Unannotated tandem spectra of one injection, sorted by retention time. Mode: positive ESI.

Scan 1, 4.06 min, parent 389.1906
# m/z	norm. int.
151.0731	4.67
163.0731	19.98
165.0888	100.00
167.1044	20.78
177.0887	51.51
179.1044	17.18
181.0838	20.94
193.0837	16.77
195.0993	52.44
197.1150	8.69
207.0994	54.30
209.1150	23.03
225.1099	11.60
237.1098	11.85
239.1257	15.97

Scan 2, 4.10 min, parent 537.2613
# m/z	norm. int.
161.0551	11.15
165.0888	4.87
173.0551	4.51
193.0815	6.59
195.0994	13.16
205.0814	29.30
237.1078	11.27
249.1075	62.65
261.1073	34.06
263.1230	7.06
293.1335	43.60
323.1443	25.63
325.1601	5.26
337.1600	64.89
355.1712	12.57
367.1711	100.00
369.1867	5.90
475.2261	21.61

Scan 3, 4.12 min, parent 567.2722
# m/z	norm. int.
173.0550	6.86
205.0813	24.99
217.0814	7.28
237.1075	7.92
249.1075	47.53
261.1073	22.35
279.1177	9.45
281.1333	5.78
291.1176	37.48
293.1334	23.63
323.1442	11.30
325.1599	24.67
337.1598	33.30
355.1708	15.83
367.1710	100.00
443.1995	4.45
475.2259	21.88
505.2362	4.72

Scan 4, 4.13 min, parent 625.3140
# m/z	norm. int.
205.0813	10.22
249.1075	13.23
293.1333	5.01
311.1439	5.48
323.1441	8.67
337.1599	67.33
367.1708	11.48
399.1972	28.64
411.1972	100.00
443.2236	16.93

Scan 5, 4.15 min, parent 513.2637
# m/z	norm. int.
151.0730	55.27
153.0887	15.73
163.0730	72.41
165.0887	100.00
177.0886	77.93
181.0835	12.09
183.0993	13.01
193.0836	12.52
195.0992	97.51
207.0994	87.16
223.0945	10.99
225.1100	43.26
237.1099	13.61
239.1256	27.69
269.1358	11.25
283.1516	11.99
357.1649	47.61
439.3223	9.36

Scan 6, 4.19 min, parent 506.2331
# m/z	norm. int.
177.0885	4.11
207.0992	1.65
261.1071	4.72
273.1069	1.10
294.1171	1.30
305.1328	1.27
337.1596	16.83
351.1760	1.14
380.1447	1.33
381.1864	15.03
383.2023	1.84
412.1711	11.67
430.1818	1.02
442.1815	12.29
462.2079	1.06
466.7203	1.13
474.2081	1.18
506.2339	100.00

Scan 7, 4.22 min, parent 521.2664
# m/z	norm. int.
189.0499	24.60
205.0813	10.02
233.0763	7.35
249.1074	100.00
261.1073	11.98
263.1229	10.86
293.1332	30.32
295.1488	10.89
307.1488	11.16
325.1599	23.61
337.1597	87.89
339.1760	15.82
351.1759	45.00

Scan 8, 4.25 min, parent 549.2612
# m/z	norm. int.
74.9325	4.21
118.9267	4.35
124.0847	4.28
163.0729	4.82
177.0884	4.18
203.0655	100.00
235.1538	4.24
249.1073	29.79
259.0915	17.44
275.0400	4.53
291.1176	52.59
321.1282	5.05
330.2368	4.72
337.1598	95.95
369.1864	43.33
479.0493	5.05
490.5004	5.55
529.6565	5.23

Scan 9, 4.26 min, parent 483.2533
# m/z	norm. int.
114.0915	4.20
151.0730	11.54
163.0730	17.37
165.0886	14.78
177.0886	51.66
183.0992	4.69
195.0993	14.16
207.0993	100.00
239.1254	14.27
253.1409	10.40
269.1357	10.74
283.1514	28.66

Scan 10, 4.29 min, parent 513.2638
# m/z	norm. int.
151.0730	4.22
165.0886	8.58
167.0680	17.76
177.0887	4.85
179.0679	7.75
181.0835	21.95
195.0992	5.88
199.0942	4.22
207.0992	8.95
211.0942	100.00
243.1203	31.71
275.1463	13.00
287.1463	42.29

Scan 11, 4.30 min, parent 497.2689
# m/z	norm. int.
151.0730	9.09
153.0886	100.00
165.0887	12.90
177.0886	40.04
183.0992	33.47
195.0993	10.10
207.0993	42.90
283.1512	16.88

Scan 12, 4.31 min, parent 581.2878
# m/z	norm. int.
205.0812	14.05
249.1071	15.10
261.1069	10.27
293.1332	36.01
325.1596	23.32
337.1596	100.00

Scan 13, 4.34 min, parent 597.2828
# m/z	norm. int.
177.0888	10.78
193.0834	8.25
205.0814	13.27
249.1075	52.25
261.1073	48.24
265.1023	13.59
281.1330	8.35
291.1178	9.95
293.1335	37.74
325.1598	29.83
337.1600	43.87
355.1705	9.94
367.1714	10.03
443.1998	25.46
475.2259	27.15
487.2255	100.00
492.1776	8.14
505.2359	9.13

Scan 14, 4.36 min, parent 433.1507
# m/z	norm. int.
165.0887	11.72
177.0887	5.78
179.1043	17.81
191.1044	4.03
193.1200	6.52
195.0993	18.65
197.1149	10.48
207.0994	18.71
209.1150	11.69
211.1307	12.24
223.0944	4.16
223.1308	100.00
225.1100	12.21
237.1099	14.33
241.1412	4.23
253.1411	7.78

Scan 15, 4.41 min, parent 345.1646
# m/z	norm. int.
151.0734	4.03
153.0890	100.00
165.0891	82.81
177.0890	28.56
181.0840	38.60
183.0996	6.29
193.0840	13.01
195.0997	74.56
207.0998	10.42
345.1658	5.23

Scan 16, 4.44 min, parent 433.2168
# m/z	norm. int.
163.0731	18.01
165.0888	21.55
177.0888	35.64
179.1044	25.05
191.1044	4.79
193.0838	5.41
193.1201	9.60
195.0994	22.58
197.1149	9.60
207.0994	33.08
209.1151	17.87
211.1307	12.99
223.0945	5.24
223.1309	100.00
225.1100	11.56
237.1100	17.42
239.1257	15.59
253.1412	9.77

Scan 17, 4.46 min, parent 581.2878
# m/z	norm. int.
173.0551	13.18
205.0814	19.14
249.1075	39.01
261.1074	29.98
293.1335	30.32
325.1600	7.92
337.1600	100.00
369.1868	32.30
519.2523	23.49

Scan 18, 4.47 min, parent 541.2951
# m/z	norm. int.
151.0730	18.84
163.0731	15.10
165.0888	13.15
177.0888	78.03
195.0994	18.92
207.0994	100.00
227.1257	4.36
239.1257	5.25
253.1414	4.39
283.1516	26.95

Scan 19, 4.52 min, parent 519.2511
# m/z	norm. int.
151.0733	5.85
165.0885	5.24
177.0888	6.39
178.7798	5.10
217.0815	6.76
249.1075	99.76
255.2940	5.47
261.1074	84.72
281.1336	43.14
293.1334	100.00
346.3834	5.23
349.6614	4.95
364.7040	5.34
364.9173	5.64
398.0191	5.05
407.2489	5.47
461.8435	5.47
470.6717	5.03

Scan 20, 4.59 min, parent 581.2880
# m/z	norm. int.
205.0814	6.92
217.0814	24.83
237.1075	9.14
249.1073	86.38
261.1072	9.95
293.1332	14.95
325.1598	22.57
337.1598	100.00
487.2256	9.96
519.2519	14.01

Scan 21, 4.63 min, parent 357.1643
# m/z	norm. int.
165.0886	100.00
177.0886	22.61
195.0992	37.06
207.0992	8.92

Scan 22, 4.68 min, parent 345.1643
# m/z	norm. int.
151.0729	6.16
153.0886	100.00
163.0730	6.90
165.0886	84.08
177.0886	85.55
181.0835	39.16
183.0993	5.37
193.0835	13.92
195.0992	88.04
207.0993	35.08
345.1649	4.91

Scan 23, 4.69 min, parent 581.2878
# m/z	norm. int.
173.0549	5.14
205.0813	22.45
217.0813	15.08
237.1073	7.99
249.1073	57.76
261.1071	11.36
293.1331	25.90
305.1329	4.15
307.1485	4.08
323.1442	8.22
325.1596	12.42
337.1597	77.69
355.1707	11.61
367.1707	100.00
369.1863	10.18
399.1970	21.94
487.2253	4.60
519.2520	9.72

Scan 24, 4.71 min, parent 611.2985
# m/z	norm. int.
173.0549	5.76
205.0812	16.00
217.0813	8.22
237.1074	7.92
249.1073	54.98
261.1071	17.07
279.1176	4.57
293.1331	21.98
325.1596	18.27
337.1596	100.00
355.1707	7.85
367.1707	48.46
369.1864	11.87
487.2252	7.61
519.2518	19.82

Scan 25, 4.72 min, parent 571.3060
# m/z	norm. int.
89.0599	5.47
163.0729	19.71
165.0886	18.73
177.0886	82.91
195.0991	21.03
207.0993	100.00
225.1098	11.32
239.1253	11.16
253.1410	7.76
283.1513	30.52

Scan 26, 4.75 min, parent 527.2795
# m/z	norm. int.
151.0731	41.11
153.0886	5.91
163.0731	52.93
165.0888	57.91
177.0888	77.59
181.0835	7.02
195.0993	77.59
207.0995	100.00
209.1150	19.06
223.1308	38.55
225.1102	18.14
237.1101	9.38
239.1255	46.88
253.1410	8.20
257.1359	8.58
269.1362	21.98
283.1517	26.61
336.1449	5.87

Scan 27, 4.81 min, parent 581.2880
# m/z	norm. int.
205.0813	5.45
217.0814	8.28
237.1074	4.42
249.1073	100.00
261.1071	36.04
279.1177	6.26
281.1332	19.97
293.1332	20.64
325.1597	38.43
337.1596	52.64
519.2518	16.11

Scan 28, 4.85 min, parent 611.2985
# m/z	norm. int.
205.0813	12.67
217.0814	28.78
237.1073	9.25
249.1073	70.61
261.1072	14.31
265.1021	23.30
291.1177	6.63
293.1330	19.68
309.1279	10.87
323.1440	6.71
325.1596	10.84
337.1596	46.34
355.1707	29.91
367.1707	100.00
369.1864	7.32
487.2256	5.64
549.2624	8.45

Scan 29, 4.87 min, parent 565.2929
# m/z	norm. int.
205.0812	22.27
249.1073	12.41
263.1230	4.51
293.1332	11.78
337.1597	100.00
339.1759	7.24
351.1758	16.59
383.2021	39.79

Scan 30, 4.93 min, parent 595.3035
# m/z	norm. int.
177.0886	4.28
249.1073	90.53
261.1071	93.12
263.1228	16.76
265.1023	4.45
277.1018	4.67
281.1332	4.16
293.1331	66.75
307.1487	41.31
337.1597	100.00
339.1756	28.03
351.1756	4.75
369.1863	25.44
533.2670	26.20

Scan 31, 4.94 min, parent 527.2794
# m/z	norm. int.
75.0444	4.13
151.0729	15.38
163.0729	35.38
165.0886	57.23
177.0886	59.13
179.1042	10.24
195.0992	71.88
207.0992	100.00
209.1149	12.94
211.1306	10.88
223.1306	64.70
225.1098	22.34
237.1097	17.58
239.1254	41.67
241.1411	6.65
253.1410	11.81
269.1357	16.15
283.1512	8.61

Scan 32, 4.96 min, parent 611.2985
# m/z	norm. int.
217.0813	13.84
249.1073	26.32
261.1071	26.88
265.1021	10.18
279.1176	21.58
281.1331	4.25
293.1331	34.81
325.1596	58.15
337.1597	100.00
369.1864	10.17
487.2255	13.85
519.2515	8.11
563.2783	14.34

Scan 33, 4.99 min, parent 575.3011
# m/z	norm. int.
91.9270	4.06
157.0804	3.41
166.1853	3.78
207.0993	3.55
215.0896	5.26
217.1052	73.58
231.1207	15.58
303.9468	3.41
337.3739	4.10
353.8575	3.36
392.1513	3.46
417.0338	3.59
475.1433	3.91
543.2173	4.32
543.2753	6.97
560.5357	3.49
566.0547	3.50
575.3024	100.00

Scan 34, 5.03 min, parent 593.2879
# m/z	norm. int.
247.0917	7.19
259.0915	17.97
279.1176	15.80
291.1176	100.00
293.1331	25.49
325.1596	23.89
337.1597	37.28

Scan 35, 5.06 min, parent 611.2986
# m/z	norm. int.
187.0704	4.43
217.0812	100.00
249.1071	57.71
261.1071	15.88
279.1174	4.47
281.1330	7.37
293.1331	20.94
325.1595	67.92
337.1595	50.20
487.2252	6.41
519.2516	15.09
551.2780	5.50

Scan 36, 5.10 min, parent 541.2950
# m/z	norm. int.
165.0886	13.23
177.0885	85.11
195.0991	15.66
207.0992	100.00
253.1408	5.37
283.1512	34.35

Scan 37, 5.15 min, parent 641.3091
# m/z	norm. int.
177.0887	7.23
217.0815	17.70
247.0917	6.73
249.1074	50.68
261.1073	29.52
265.1021	5.96
279.1179	5.98
281.1334	7.81
293.1334	31.79
325.1598	42.92
337.1599	100.00
367.1711	17.27
369.1864	6.52
399.1970	9.43
487.2261	17.52
519.2520	19.32
531.2521	6.59
563.2787	6.56

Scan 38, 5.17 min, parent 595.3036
# m/z	norm. int.
249.1073	29.74
281.1332	20.41
293.1332	83.25
325.1597	35.01
337.1597	100.00

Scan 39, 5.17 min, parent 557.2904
# m/z	norm. int.
151.0730	27.20
163.0730	39.23
165.0887	33.25
177.0887	63.67
181.0836	28.30
195.0992	47.97
207.0993	82.13
209.1149	5.19
211.0942	100.00
223.1307	26.03
225.1099	15.76
237.1100	8.06
239.1255	23.30
243.1203	11.50
253.1412	5.28
269.1358	19.56
283.1514	16.83
287.1463	54.88

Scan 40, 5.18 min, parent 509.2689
# m/z	norm. int.
75.0444	4.70
165.0887	16.41
177.0886	46.14
179.1043	4.54
193.0835	4.20
195.0992	29.76
207.0993	100.00
209.1149	5.52
211.1306	5.56
223.1307	23.90
225.1099	18.66
237.1098	23.84
239.1254	11.36
253.1409	18.36
255.1202	9.79
269.1358	7.88
283.1513	12.23

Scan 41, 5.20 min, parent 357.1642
# m/z	norm. int.
163.0729	4.11
165.0887	100.00
177.0886	17.24
195.0992	34.57
207.0993	10.13

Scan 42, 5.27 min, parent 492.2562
# m/z	norm. int.
165.0884	13.84
172.1152	7.10
177.0885	87.89
178.0918	64.36
195.0991	14.38
207.0992	100.00
208.0962	11.59
208.1025	52.49
220.9005	7.52
221.1146	9.84
254.1441	7.46
261.1071	8.01
284.1547	11.41
321.1285	12.44
337.1598	26.66
397.1813	10.83
413.2121	7.54
461.7853	7.45

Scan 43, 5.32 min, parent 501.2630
# m/z	norm. int.
91.9271	5.52
163.0731	4.92
177.0887	16.81
261.1073	4.10
337.1600	72.56
439.2286	100.00
471.2549	16.44
501.2657	11.58

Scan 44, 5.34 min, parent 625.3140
# m/z	norm. int.
217.0815	25.34
249.1075	100.00
261.1074	12.77
279.1178	12.07
293.1333	6.71
337.1599	76.51
367.1711	87.26
369.1866	24.24
399.1972	26.29
531.2521	4.16
563.2788	9.79

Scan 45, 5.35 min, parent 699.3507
# m/z	norm. int.
91.9280	10.57
177.0888	8.33
249.1075	39.55
261.1075	25.34
293.1334	42.58
316.3752	7.54
325.1601	12.49
337.1599	100.00
353.1552	14.37
385.1816	63.92
397.1571	8.45
397.1815	74.66
443.2240	15.04
494.9727	8.75
533.3487	7.50
641.7168	8.27
659.5562	8.14
682.2653	8.31

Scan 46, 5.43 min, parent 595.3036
# m/z	norm. int.
177.0884	4.64
207.0992	4.68
249.1070	37.48
261.1069	5.37
337.1593	100.00
369.1861	37.30

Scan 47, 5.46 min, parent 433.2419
# m/z	norm. int.
146.0602	4.31
153.0884	4.62
165.0885	20.61
177.0885	27.39
179.1041	22.33
181.0832	25.42
193.1198	4.67
195.0989	20.70
197.1146	4.39
207.0991	21.46
209.1147	9.74
211.1304	15.19
223.1304	100.00
225.1097	13.43
237.1096	12.81
253.1407	4.51
433.2422	37.08

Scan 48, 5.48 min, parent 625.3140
# m/z	norm. int.
177.0885	4.51
217.0812	10.55
249.1072	75.44
261.1070	6.51
281.1331	20.35
293.1330	36.43
323.1440	6.49
337.1595	100.00
355.1706	11.51
367.1706	48.05
369.1863	9.41

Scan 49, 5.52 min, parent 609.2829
# m/z	norm. int.
177.0885	4.88
233.0759	5.55
245.0759	12.38
249.1071	27.47
261.1069	21.28
263.1227	7.35
277.1017	40.04
293.1329	23.34
309.1276	7.07
325.1594	18.70
337.1594	100.00
369.1864	6.97
383.2018	29.69
547.2462	8.37

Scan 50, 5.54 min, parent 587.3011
# m/z	norm. int.
163.0729	35.16
165.0887	24.10
177.0886	54.30
181.0834	18.03
195.0992	25.12
207.0991	100.00
223.1304	18.59
224.7619	5.10
225.1099	25.76
237.1097	5.85
239.1254	37.43
253.1412	5.15
269.1357	5.26
283.1513	7.75
286.0936	5.20
367.0833	5.50
390.9903	4.93
435.0039	5.92

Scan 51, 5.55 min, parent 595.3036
# m/z	norm. int.
249.1071	65.48
281.1331	10.44
337.1594	100.00

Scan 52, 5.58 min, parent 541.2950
# m/z	norm. int.
165.0885	11.46
177.0885	75.49
195.0990	14.07
207.0991	100.00
253.1407	6.06
283.1511	38.04

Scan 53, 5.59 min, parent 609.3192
# m/z	norm. int.
249.1071	44.90
261.1070	5.27
293.1329	6.05
325.1597	6.62
337.1594	100.00
351.1754	6.40
383.2018	35.52

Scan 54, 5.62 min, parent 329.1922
# m/z	norm. int.
177.0885	8.61
191.1041	53.22
193.1198	100.00
221.1149	26.29
223.1305	39.97
253.1408	7.43
285.1667	4.58
329.1932	38.11

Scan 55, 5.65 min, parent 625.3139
# m/z	norm. int.
217.0815	6.55
249.1075	20.19
261.1074	34.69
293.1334	43.77
325.1600	60.94
337.1599	100.00
563.2790	19.41

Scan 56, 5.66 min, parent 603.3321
# m/z	norm. int.
91.9272	15.27
163.0730	100.00
164.0763	11.74
165.0887	17.63
177.0887	86.08
195.0992	49.88
196.1028	15.54
207.0992	58.20
208.1029	11.04
223.1308	18.46
225.1100	16.17
226.1135	10.20
237.1098	13.76
239.1255	32.59
253.1409	17.66
269.1363	14.03
368.2007	10.68
507.2820	9.34

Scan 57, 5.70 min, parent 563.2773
# m/z	norm. int.
163.0729	13.68
165.0886	4.26
177.0886	18.35
207.0991	14.42
217.0812	8.13
249.1072	19.32
261.1070	45.29
275.9126	4.34
293.1329	91.65
325.1594	40.01
332.1128	4.40
337.1595	100.00
373.2690	4.06
380.4015	4.22
424.7885	4.03
444.4618	4.41
514.2337	4.76
563.2781	8.00

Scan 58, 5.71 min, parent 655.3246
# m/z	norm. int.
217.0811	18.47
249.1070	28.32
261.1069	86.77
293.1329	63.67
325.1593	71.00
337.1593	100.00
369.1861	5.03
531.2513	10.07
563.2776	19.85

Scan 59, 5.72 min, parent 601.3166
# m/z	norm. int.
163.0728	53.32
165.0885	9.72
177.0885	65.87
195.0990	24.24
207.0991	100.00
209.1147	8.32
223.1304	9.84
225.1097	22.63
237.1095	5.96
239.1252	40.11
253.1407	22.45
269.1355	18.82
283.1510	23.06
301.1613	4.27

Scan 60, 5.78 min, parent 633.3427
# m/z	norm. int.
163.0729	47.36
177.0886	67.19
178.0919	8.02
188.7898	8.06
193.0835	8.25
207.0992	100.00
208.1024	11.07
231.0048	8.12
239.1254	15.14
253.1408	8.48
269.1357	9.03
283.1514	30.98
309.0402	8.02
348.9388	8.53
367.4339	8.06
421.7950	9.58
570.0955	8.07
626.9041	8.25

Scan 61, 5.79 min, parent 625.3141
# m/z	norm. int.
177.0887	4.14
217.0813	10.31
249.1072	43.60
261.1071	22.09
281.1331	6.16
293.1331	25.68
325.1596	25.32
337.1596	100.00
367.1707	18.92
369.1864	16.11
563.2785	5.95

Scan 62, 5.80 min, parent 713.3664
# m/z	norm. int.
261.1071	6.45
293.1331	11.39
337.1597	32.18
367.1705	14.70
399.1970	31.08
411.1968	100.00

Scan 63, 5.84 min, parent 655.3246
# m/z	norm. int.
163.0728	5.00
177.0885	6.81
207.0991	7.89
217.0811	22.36
249.1071	19.12
261.1070	22.08
293.1331	25.95
325.1595	30.32
337.1595	100.00
367.1707	6.22
369.1863	32.35
531.2516	18.88
563.2780	16.10

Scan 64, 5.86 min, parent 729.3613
# m/z	norm. int.
163.0729	5.89
177.0886	26.03
207.0991	21.41
261.1071	57.71
293.1331	31.27
334.0688	4.16
337.1594	100.00
381.1864	7.66
389.8531	4.08
397.3616	4.11
413.2119	6.10
446.4138	4.29
538.1503	4.10
605.2889	60.84
681.3417	36.11

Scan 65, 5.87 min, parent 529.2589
# m/z	norm. int.
56.0402	5.02
91.9668	5.49
105.9904	5.31
137.1064	5.67
171.0627	5.97
177.0885	10.83
207.0993	9.63
230.0106	4.82
236.9549	5.02
297.9611	6.13
305.1255	5.46
351.0199	5.52
381.1861	19.20
384.2088	5.98
448.3924	5.55
486.0343	5.16
489.9710	5.12
529.2596	100.00

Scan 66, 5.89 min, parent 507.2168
# m/z	norm. int.
177.0887	16.48
207.0993	11.92
277.1385	5.32
283.1512	1.51
294.1172	2.60
305.1330	3.77
319.1494	3.10
323.1442	2.68
324.1519	4.33
337.1597	13.37
349.1602	5.25
351.1761	6.27
352.1837	3.89
381.1866	35.57
383.2022	10.60
384.1735	2.99
475.1915	7.44
507.2181	100.00

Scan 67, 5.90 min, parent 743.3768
# m/z	norm. int.
177.0886	11.61
207.0994	4.21
261.1071	13.42
293.1331	22.64
335.1441	64.84
337.1596	100.00
367.1708	34.03
399.1968	18.25

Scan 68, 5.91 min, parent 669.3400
# m/z	norm. int.
165.0887	8.83
177.0887	26.76
207.0992	8.69
249.1073	31.23
250.0180	7.51
276.1429	7.78
293.1332	28.49
337.1595	100.00
343.7171	7.46
349.9657	7.51
397.1818	7.58
543.1895	7.69
561.5230	7.68
569.1368	8.98
581.5501	7.20
650.9564	7.30
655.8947	7.10
669.3416	11.04

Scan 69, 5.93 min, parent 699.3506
# m/z	norm. int.
177.0887	13.21
185.0550	4.69
207.0992	14.83
217.0814	14.00
249.1073	8.56
261.1071	9.15
263.1228	9.70
283.1512	5.70
293.1332	100.00
337.1597	23.32

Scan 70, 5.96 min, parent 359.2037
# m/z	norm. int.
165.0883	4.07
177.0883	100.00
207.0989	12.62

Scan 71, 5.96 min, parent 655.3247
# m/z	norm. int.
177.0883	4.98
207.0989	4.11
217.0810	13.89
249.1069	30.30
261.1068	34.59
263.1224	6.62
293.1327	33.98
323.1435	15.71
325.1591	10.04
337.1591	26.00
355.1702	43.04
367.1702	100.00
593.2878	8.58

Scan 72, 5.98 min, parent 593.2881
# m/z	norm. int.
177.0883	7.65
207.0988	6.96
217.0811	6.56
247.0912	5.73
249.1068	18.29
261.1068	32.37
263.1224	13.10
293.1328	38.43
300.3759	4.13
323.1432	14.17
325.1584	4.76
337.1592	22.09
355.1700	34.03
367.1701	100.00

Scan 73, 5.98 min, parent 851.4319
# m/z	norm. int.
205.0809	7.28
207.0988	5.76
217.0810	6.01
237.1068	7.20
249.1067	88.28
261.1067	38.40
293.1325	28.98
325.1590	43.16
337.1591	100.00
351.1758	5.90
369.1857	19.90
387.0618	5.99
475.2244	17.21
519.2509	6.27
616.8126	6.14
723.2296	6.20
775.5309	6.43
841.8286	6.03

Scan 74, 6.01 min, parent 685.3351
# m/z	norm. int.
177.0885	45.58
185.0548	14.88
187.0704	8.07
207.0992	27.22
217.0812	20.73
249.1073	20.57
261.1070	100.00
279.1175	30.86
291.1174	25.88
293.1331	80.42
323.1436	23.77
325.1595	64.99
337.1596	80.08
355.1704	19.95
367.1705	44.85
531.2512	14.27
563.2785	21.66
593.2883	8.30

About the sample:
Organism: Methylobacter tundripaludum
Acquired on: Q-Exactive
Preparation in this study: Q-Exactive LC-MS/MS with collision energy 15 or stepped; HPLC fractions of extract re-analysed.
This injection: genotype: knockout
Dataset: Methylobacter Natural Product Discovery
Keywords: Natural Products, Mass spectrometry, MS/MS, Discovery
Accession: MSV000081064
